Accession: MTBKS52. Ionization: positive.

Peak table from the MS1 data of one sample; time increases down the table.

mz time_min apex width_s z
111.982 6.80 2.0e1 3 -
114.974 6.80 1.4e1 3 -
155.003 6.82 3.5e1 5 -
143.962 6.82 1.3e1 4 -
111.516 6.82 9.0e0 2 -
142.966 6.82 1.1e1 4 -
182.987 6.84 2.6e1 4 -
112.519 6.84 7.1e0 4 -
102.033 6.86 9.1e0 5 -
102.095 6.88 1.3e1 4 -
113.022 6.88 7.1e0 5 -
131.978 6.90 7.1e0 4 -
186.962 6.92 4.6e1 14 -
139.984 6.92 1.5e1 4 -
111.522 6.92 1.1e1 6 -
124.953 6.92 6.1e0 2 -
208.944 6.93 7.1e0 8 -
182.985 6.93 2.6e1 7 -
115.965 6.93 1.7e1 10 -
145.935 6.93 1.2e1 2 -
1463.775 6.94 5.1e0 5 -
111.984 6.95 2.5e1 28 -
155.002 6.96 3.2e1 10 -
158.004 6.97 2.2e1 5 -
100.015 6.97 8.1e0 4 -
112.018 6.98 3.1e1 57 -
159.965 6.98 1.3e1 5 -
184.986 6.98 1.2e1 6 -
112.954 6.99 1.7e1 4 -
599.303 6.99 1.4e1 6 -
155.998 6.99 7.1e0 5 -
186.960 7.02 4.5e1 23 -
557.163 7.02 1.5e1 5 -
102.093 7.05 2.5e1 7 -
102.012 7.06 1.6e1 7 -
156.971 7.06 1.1e1 4 -
185.989 7.07 1.7e1 10 -
149.949 7.08 6.1e0 4 -
112.960 7.09 1.3e1 7 -
154.999 7.09 3.0e1 4 -
330.081 7.09 1.3e1 6 -
303.899 7.09 7.1e0 6 -
141.001 7.09 5.7e0 3 -
100.510 7.11 2.4e1 40 -
130.969 7.13 4.9e1 16 -
301.078 7.13 4.1e1 4 -
110.519 7.13 5.1e0 4 -
127.977 7.14 7.1e0 5 -
266.067 7.15 4.9e1 3 -
149.138 7.15 3.2e1 6 -
201.007 7.15 2.0e1 3 -
267.067 7.15 1.9e1 4 -
307.093 7.16 2.3e1 3 -
384.146 7.16 9.1e0 5 -
424.145 7.16 7.2e0 4 -
399.206 7.16 7.1e0 4 -
155.002 7.17 2.3e1 5 -
163.042 7.17 1.5e1 4 -
107.089 7.17 6.1e0 3 -
201.012 7.18 2.4e1 3 -
100.011 7.20 7.1e0 7 -
113.015 7.20 7.1e0 4 -
130.971 7.20 4.5e1 8 -
111.527 7.21 9.1e0 4 -
303.891 7.24 9.1e0 6 -
111.522 7.24 9.1e0 5 -
171.994 7.25 1.3e1 3 -
139.996 7.25 1.1e1 5 -
141.000 7.26 6.6e0 4 -
184.990 7.26 1.6e1 7 -
102.097 7.26 1.5e1 5 -
117.969 7.27 1.3e1 4 -
157.000 7.27 8.1e0 5 -
110.020 7.28 2.4e1 16 -
201.014 7.28 2.3e1 4 -
159.970 7.28 1.3e1 9 -
236.943 7.29 9.1e0 3 -
117.939 7.29 7.1e0 3 -
528.161 7.31 3.1e1 5 -
114.971 7.36 1.1e1 7 -
101.507 7.36 7.1e0 4 -
102.094 7.37 1.6e1 5 -
258.889 7.37 1.3e1 2 -
112.018 7.37 3.7e1 28 -
127.039 7.37 6.1e0 4 -
142.959 7.38 8.1e0 4 -
187.959 7.38 6.1e0 3 -
182.989 7.40 1.7e1 4 -
145.927 7.41 1.3e1 5 -
102.093 7.42 2.0e1 8 -
169.978 7.42 1.3e1 5 -
111.518 7.43 1.0e1 13 -
100.012 7.43 6.9e0 4 -
186.961 7.44 4.4e1 10 -
258.899 7.44 1.2e1 4 -
131.970 7.45 5.1e0 8 -
113.016 7.46 6.1e0 6 -
183.996 7.48 6.1e0 5 -
238.070 7.50 1.4e1 2 -
130.011 7.50 9.1e0 4 -
165.129 7.51 3.2e1 6 -
169.980 7.51 1.1e1 5 -
126.963 7.51 8.3e0 6 -
165.134 7.52 3.6e1 5 -
147.122 7.52 2.3e1 5 -
159.974 7.53 1.3e1 5 -
201.012 7.53 2.3e1 5 -
158.006 7.54 2.0e1 18 -
123.114 7.54 7.1e0 5 -
102.013 7.55 9.7e0 3 -
130.005 7.55 9.1e0 5 -
184.994 7.56 9.1e0 6 -
185.986 7.57 1.7e1 4 -
117.941 7.57 8.7e0 4 -
362.303 7.59 2.9e1 5 -
376.309 7.59 2.8e1 4 -
267.068 7.59 2.6e1 6 -
159.119 7.59 2.1e1 4 -
139.960 7.59 5.6e0 5 -
177.129 7.59 3.3e1 5 -
102.089 7.59 1.6e1 4 -
133.106 7.59 1.4e1 3 -
177.134 7.60 3.1e1 4 -
354.244 7.60 2.7e1 2 -
426.186 7.60 1.0e1 4 -
307.091 7.61 4.8e1 6 1
139.993 7.61 1.2e1 7 -
147.117 7.61 1.0e1 3 -
145.934 7.61 7.1e0 3 -
111.985 7.62 1.9e1 10 -
159.974 7.62 1.0e1 4 -
713.418 7.62 6.1e0 3 -
110.019 7.63 2.3e1 14 -
112.515 7.63 7.1e0 3 -
303.893 7.64 6.1e0 4 -
100.013 7.64 5.9e0 8 -
156.966 7.67 1.0e1 5 -
155.001 7.68 3.3e1 10 -
102.093 7.68 1.7e1 7 -
130.012 7.68 1.1e1 5 -
111.519 7.68 6.1e0 5 -
149.023 7.68 5.1e0 4 -
112.016 7.69 3.6e1 11 -
268.083 7.69 1.9e1 4 -
110.517 7.69 5.1e0 4 -
483.242 7.70 3.4e1 4 -
119.086 7.70 1.4e1 6 -
309.111 7.70 1.2e1 5 -
121.103 7.70 1.0e1 5 -
112.957 7.70 7.9e0 2 -
185.984 7.70 1.3e1 4 -
149.023 7.70 5.1e0 4 -
137.133 7.71 8.7e0 5 -
156.964 7.72 1.0e1 4 -
112.520 7.73 7.1e0 11 -
182.989 7.74 2.6e1 3 -
115.970 7.74 2.3e1 14 -
201.011 7.74 1.9e1 5 -
113.016 7.74 6.3e0 13 -
102.130 7.75 5.4e0 3 -
149.954 7.75 9.1e0 3 -
158.009 7.76 1.7e1 3 -
130.008 7.77 1.5e1 4 -
143.969 7.78 9.1e0 4 -
117.936 7.78 7.0e0 4 -
236.940 7.80 6.6e0 5 -
110.020 7.81 3.1e1 18 -
102.091 7.81 1.9e1 14 -
241.888 7.81 1.5e1 6 -
158.004 7.82 1.9e1 9 -
156.010 7.84 8.7e0 4 -
114.970 7.85 1.1e1 7 -
223.992 7.85 6.1e0 4 -
145.932 7.86 1.1e1 6 -
201.009 7.86 2.2e1 4 -
142.966 7.86 1.0e1 7 -
125.966 7.86 5.1e0 3 -
140.964 7.87 8.7e0 5 -
111.523 7.91 1.2e1 6 -
303.883 7.91 1.0e1 5 -
156.973 7.92 1.2e1 3 -
138.979 7.92 5.4e0 3 -
100.018 7.92 5.1e0 5 -
139.987 7.93 2.5e1 5 -
568.316 7.93 2.0e1 5 -
283.246 7.93 1.6e1 6 -
602.353 7.93 1.5e1 5 -
101.509 7.93 7.1e0 6 -
531.300 7.94 2.5e1 8 -
112.517 7.94 6.4e0 4 -
639.245 7.95 2.9e1 5 -
505.286 7.95 9.1e0 6 -
640.259 7.95 9.1e0 4 -
115.966 7.96 1.6e1 6 -
102.036 7.97 8.7e0 4 -
287.895 7.97 5.1e0 2 -
113.018 7.98 6.1e0 10 -
114.977 7.99 1.1e1 5 -
102.095 8.00 1.8e1 5 -
115.971 8.03 1.7e1 5 -
